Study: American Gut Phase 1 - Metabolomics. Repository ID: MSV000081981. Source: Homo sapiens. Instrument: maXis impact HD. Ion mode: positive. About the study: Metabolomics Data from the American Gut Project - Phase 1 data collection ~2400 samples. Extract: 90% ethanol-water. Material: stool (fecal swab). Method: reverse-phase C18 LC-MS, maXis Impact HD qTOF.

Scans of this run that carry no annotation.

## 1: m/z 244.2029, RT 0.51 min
85.0594 <70>
100.0800 <184>
101.0045 <67>
114.0909 <230>
118.0868 <101>
133.9337 <77>
149.0323 <110>
152.0713 <107>
180.9825 <70>
182.1142 <83>
184.0052 <153>
191.0249 <67>
199.0471 <86>
203.9567 <95>
211.0943 <80>
216.0837 <70>
227.1266 <74>
241.8317 <86>
244.2018 <999>

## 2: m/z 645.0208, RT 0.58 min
238.9320 <178>
247.0485 <305>
286.9474 <203>
311.1166 <229>
372.0118 <169>
374.9573 <279>
462.9851 <169>
497.9074 <220>
563.6782 <178>
567.0494 <229>
641.5508 <279>
643.2396 <178>
645.0203 <999>

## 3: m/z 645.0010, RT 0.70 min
156.0539 <522>
247.0771 <568>
247.9238 <636>
262.8812 <545>
285.0981 <590>
325.0003 <568>
346.9506 <545>
365.8889 <613>
394.0252 <794>
400.9153 <613>
417.8489 <477>
461.0808 <794>
468.9109 <613>
554.8076 <794>
558.8641 <636>
641.4855 <658>
645.0046 <999>

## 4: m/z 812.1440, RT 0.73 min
107.0316 <43>
148.0743 <113>
160.0762 <447>
161.0818 <186>
191.1184 <999>
192.1197 <87>
196.0168 <31>
208.9497 <57>
210.0460 <38>
343.0480 <31>
353.9625 <42>
462.8717 <50>
466.9862 <52>
514.2065 <42>
548.4429 <42>
698.8683 <42>
703.2684 <33>
723.0018 <45>
738.0070 <40>
801.0994 <45>

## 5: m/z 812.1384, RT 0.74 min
80.9500 <55>
148.0786 <150>
160.0753 <605>
161.0838 <42>
184.9143 <60>
191.0777 <101>
191.1182 <999>
192.0870 <48>
192.1323 <73>
325.1015 <44>
385.8892 <46>
388.8114 <37>
421.1234 <48>
434.7687 <42>
444.8627 <39>
479.9882 <55>
485.4406 <42>
500.5529 <79>
509.4142 <39>
527.9160 <40>
545.9290 <66>
644.0263 <33>
651.5508 <44>
694.3292 <68>
712.9101 <46>
729.9381 <51>
744.6036 <71>
807.5378 <35>

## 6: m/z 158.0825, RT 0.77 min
97.9722 <95>
106.9965 <83>
112.0810 <113>
113.0613 <71>
116.9270 <101>
116.9680 <80>
122.0603 <71>
123.0446 <74>
125.0044 <59>
128.9517 <98>
141.0546 <48>
146.9599 <152>
152.9992 <56>
158.0814 <999>

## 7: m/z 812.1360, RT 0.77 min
121.9753 <124>
156.1536 <52>
160.0765 <763>
160.1029 <36>
161.0825 <50>
191.0838 <54>
191.1180 <999>
192.1198 <190>
371.8555 <44>
390.4692 <46>
418.0924 <44>
451.0384 <60>
469.9338 <44>
473.9418 <38>
559.1163 <52>
622.0411 <36>
644.0203 <40>
661.9034 <32>

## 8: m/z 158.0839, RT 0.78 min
84.0457 <53>
91.9567 <68>
101.0200 <105>
106.9917 <150>
111.0810 <48>
112.0767 <85>
114.9731 <123>
125.0052 <255>
128.9520 <55>
129.0247 <70>
134.9828 <63>
138.9496 <58>
140.0660 <78>
140.9524 <48>
146.0499 <68>
153.9554 <60>
158.0824 <999>

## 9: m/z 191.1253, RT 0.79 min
77.0392 <75>
115.0611 <66>
116.9705 <52>
117.0622 <72>
121.9647 <57>
133.0620 <57>
145.0176 <39>
148.0779 <104>
149.9677 <57>
150.9693 <39>
160.0322 <54>
160.0754 <999>
161.0793 <91>
167.9801 <50>
169.9495 <77>
176.0175 <43>

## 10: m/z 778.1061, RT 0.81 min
156.0667 <172>
157.0826 <999>
366.9882 <54>
417.8795 <80>
462.5205 <108>
479.7443 <64>
484.6819 <57>
497.0674 <67>
568.0111 <60>
644.0019 <70>
644.0327 <57>
645.1359 <95>
669.9274 <54>
678.9684 <67>
684.0629 <67>
689.0507 <76>
694.8010 <67>
712.7429 <54>
721.0514 <60>
729.9890 <86>

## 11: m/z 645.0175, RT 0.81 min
128.0806 <718>
170.9954 <564>
288.9246 <871>
360.8037 <487>
366.8271 <410>
368.9623 <820>
423.9308 <846>
436.2680 <999>
463.0702 <564>
491.0053 <615>
510.8779 <589>
519.9589 <794>
526.2026 <718>
645.0095 <922>

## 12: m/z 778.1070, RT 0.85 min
117.9772 <105>
157.0856 <999>
235.9510 <73>
334.8487 <67>
364.8783 <70>
393.9657 <63>
459.0090 <82>
483.8307 <70>
564.0052 <79>
578.8216 <79>
586.1739 <60>
601.9606 <67>
622.0158 <79>
632.0417 <67>
643.9840 <54>
644.0229 <89>
652.1727 <60>
661.7957 <114>
671.5932 <70>
687.9918 <105>
694.8438 <67>
695.4370 <57>
718.7267 <79>
741.1470 <60>

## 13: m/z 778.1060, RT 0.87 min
157.0329 <68>
157.0844 <999>
158.0860 <102>
240.0418 <65>
263.0522 <112>
309.8028 <85>
327.1158 <190>
332.8582 <99>
361.9408 <122>
364.7868 <71>
393.0321 <68>
426.9893 <75>
518.9333 <75>
519.5151 <95>
563.2026 <75>
602.0374 <78>
608.7394 <78>
622.0481 <68>
623.0192 <65>
646.7540 <58>
654.9309 <61>
669.8869 <54>
707.8365 <68>
738.9244 <65>
739.3483 <71>

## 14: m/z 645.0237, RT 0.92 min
153.0406 <779>
342.9529 <420>
346.8485 <519>
422.0228 <360>
439.2502 <519>
453.1539 <420>
489.8033 <500>
502.8335 <360>
503.8151 <480>
543.0071 <559>
545.3798 <559>
550.5427 <999>
572.0857 <340>
572.7468 <400>
600.9604 <559>
605.6866 <320>

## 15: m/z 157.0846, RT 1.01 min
86.0623 <105>
108.9602 <79>
121.9543 <114>
132.9818 <99>
133.0308 <94>
157.0830 <999>

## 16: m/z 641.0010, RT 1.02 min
115.9610 <714>
227.0020 <571>
232.9368 <452>
233.0041 <785>
278.9476 <666>
301.8125 <999>
305.7951 <380>
327.9885 <476>
350.9480 <928>
352.8755 <500>
355.9294 <738>
365.9472 <500>
382.7708 <380>
438.9584 <500>
442.7988 <500>
453.8233 <428>
459.4531 <666>
469.1877 <428>
506.4684 <428>
559.7238 <880>
583.0067 <452>
598.0150 <428>
604.3983 <904>
606.4033 <452>
622.0424 <476>
623.6257 <404>
639.1315 <690>
639.2741 <404>

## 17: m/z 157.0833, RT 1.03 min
97.0412 <63>
133.9713 <142>
157.0849 <999>

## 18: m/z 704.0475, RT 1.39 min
115.0336 <114>
211.8881 <107>
262.1259 <126>
270.9240 <104>
314.9475 <52>
392.0529 <75>
393.9641 <94>
400.8788 <62>
441.9873 <84>
475.0207 <52>
518.0043 <75>
530.8727 <94>
532.7151 <81>
556.8074 <94>
557.9080 <101>
568.6636 <52>
579.8094 <91>
583.0190 <136>
596.7338 <52>
602.0248 <62>
608.9100 <68>
643.8927 <114>
643.9507 <133>
644.0096 <999>
645.0234 <185>

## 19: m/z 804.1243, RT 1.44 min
183.0995 <999>
184.1039 <198>
421.5052 <48>
464.1423 <42>
465.0319 <35>
481.4011 <33>
561.3011 <43>
589.9932 <32>
644.0157 <113>
645.0251 <43>
690.8956 <37>

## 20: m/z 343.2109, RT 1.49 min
84.9610 <103>
170.8559 <72>
183.1011 <999>
184.1060 <181>
202.8979 <78>
210.9028 <56>
239.9115 <66>
245.0588 <53>
248.0050 <84>
250.1073 <84>
275.0210 <75>
297.0361 <97>
297.8680 <169>
301.8776 <103>
321.1072 <59>
323.2363 <84>
327.0773 <72>
341.2323 <62>

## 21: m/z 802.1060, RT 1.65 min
179.0561 <89>
181.0838 <999>
183.1009 <744>
266.9659 <54>
301.0334 <64>
359.2318 <57>
437.8836 <89>
445.8191 <64>
461.0740 <76>
497.1893 <115>
514.6176 <70>
517.0573 <86>
539.9387 <67>
594.9074 <73>
600.8582 <60>
630.8181 <76>
644.0026 <143>
646.8768 <70>
710.5986 <105>
723.9980 <57>
784.4692 <60>

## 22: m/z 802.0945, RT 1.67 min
162.0171 <78>
179.0715 <88>
181.0851 <999>
182.0916 <69>
183.1031 <310>
237.0712 <60>
332.9135 <78>
500.9503 <75>
532.0829 <53>
542.7664 <113>
558.7839 <75>
622.0291 <153>
632.8698 <72>
634.1277 <81>
644.0164 <106>
645.0084 <81>
699.0286 <119>
705.9750 <56>
739.9435 <53>
786.4578 <75>

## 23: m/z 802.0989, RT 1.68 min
101.0080 <102>
181.0830 <999>
183.0985 <793>
184.1046 <52>
187.0582 <58>
288.9217 <78>
380.8195 <64>
411.3940 <55>
434.9810 <58>
490.9033 <67>
496.4872 <125>
498.1953 <75>
524.3458 <58>
531.5189 <75>
546.6476 <58>
565.8920 <67>
574.9743 <64>
587.7159 <58>
596.7701 <61>
618.7040 <49>
622.0153 <78>
623.8396 <49>
628.0638 <67>
636.7357 <46>
643.9812 <163>
731.9342 <49>
766.3948 <70>
786.8472 <55>

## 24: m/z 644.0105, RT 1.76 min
189.9435 <62>
250.9827 <78>
315.1379 <119>
318.8349 <69>
345.3619 <97>
382.9935 <94>
417.4149 <72>
417.9759 <131>
420.8561 <72>
454.8482 <62>
457.4714 <66>
467.1660 <122>
513.9387 <125>
526.8754 <66>
545.0308 <94>
548.7881 <75>
559.0018 <94>
579.2971 <72>
599.0115 <119>
601.3929 <75>
602.0087 <75>
622.0257 <122>
622.7914 <78>
625.9776 <62>
640.9650 <69>
641.0070 <140>
642.0074 <91>
644.0067 <999>

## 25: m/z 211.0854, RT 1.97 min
125.9860 <43>
127.0274 <72>
136.9321 <62>
139.0402 <77>
142.0160 <60>
148.1006 <46>
151.0691 <65>
154.0593 <132>
164.9260 <41>
165.0567 <96>
166.9988 <50>
167.0228 <86>
168.0111 <79>
188.0325 <74>
195.1023 <89>
196.0588 <98>
209.1298 <43>
211.0823 <999>

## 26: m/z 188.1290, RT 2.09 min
74.9518 <64>
98.9781 <62>
99.0809 <64>
115.1136 <277>
116.1148 <70>
125.9814 <110>
128.9520 <70>
129.0938 <78>
142.1216 <459>
143.1331 <59>
144.1054 <72>
144.9973 <78>
145.9347 <75>
145.9980 <91>
154.9963 <62>
157.0652 <54>
163.9418 <161>
163.9709 <94>
168.9921 <132>
169.0842 <51>
188.1299 <999>

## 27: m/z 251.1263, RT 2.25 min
133.1025 <59>
133.9710 <101>
137.0839 <40>
151.1240 <40>
155.1112 <82>
155.9760 <59>
185.0813 <82>
190.0488 <49>
191.0190 <49>
212.0721 <54>
221.9219 <79>
222.0625 <139>
251.1270 <999>

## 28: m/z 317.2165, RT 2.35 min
102.0917 <999>
121.0629 <104>
123.1188 <463>
124.1226 <73>
156.0753 <82>
172.1318 <85>
184.1723 <126>
192.1449 <95>
193.0526 <104>
194.0581 <139>
197.0860 <195>
198.1275 <85>
204.8590 <76>
205.1208 <104>
209.0829 <136>
227.0925 <91>
233.0467 <88>
234.0750 <132>
235.1076 <104>
255.0631 <95>
272.1334 <95>
275.0851 <104>
279.8976 <79>
281.1037 <129>
294.0272 <73>
299.0959 <85>
315.1654 <129>
317.2183 <747>

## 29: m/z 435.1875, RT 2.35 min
133.0659 <75>
151.0772 <66>
180.1415 <60>
183.0368 <108>
183.0913 <60>
185.0667 <81>
204.0494 <69>
204.9380 <81>
211.0962 <78>
213.1167 <87>
245.0701 <84>
246.8943 <72>
262.0175 <69>
267.1403 <69>
285.0798 <182>
294.1447 <60>
297.1270 <93>
301.1106 <63>
308.1182 <147>
312.1028 <60>
356.1197 <102>
361.1466 <138>
373.2387 <81>
376.0978 <72>
387.1223 <138>
397.0473 <93>
428.2481 <66>
435.1825 <999>

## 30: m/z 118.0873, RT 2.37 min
106.5169 <63>
118.0875 <999>
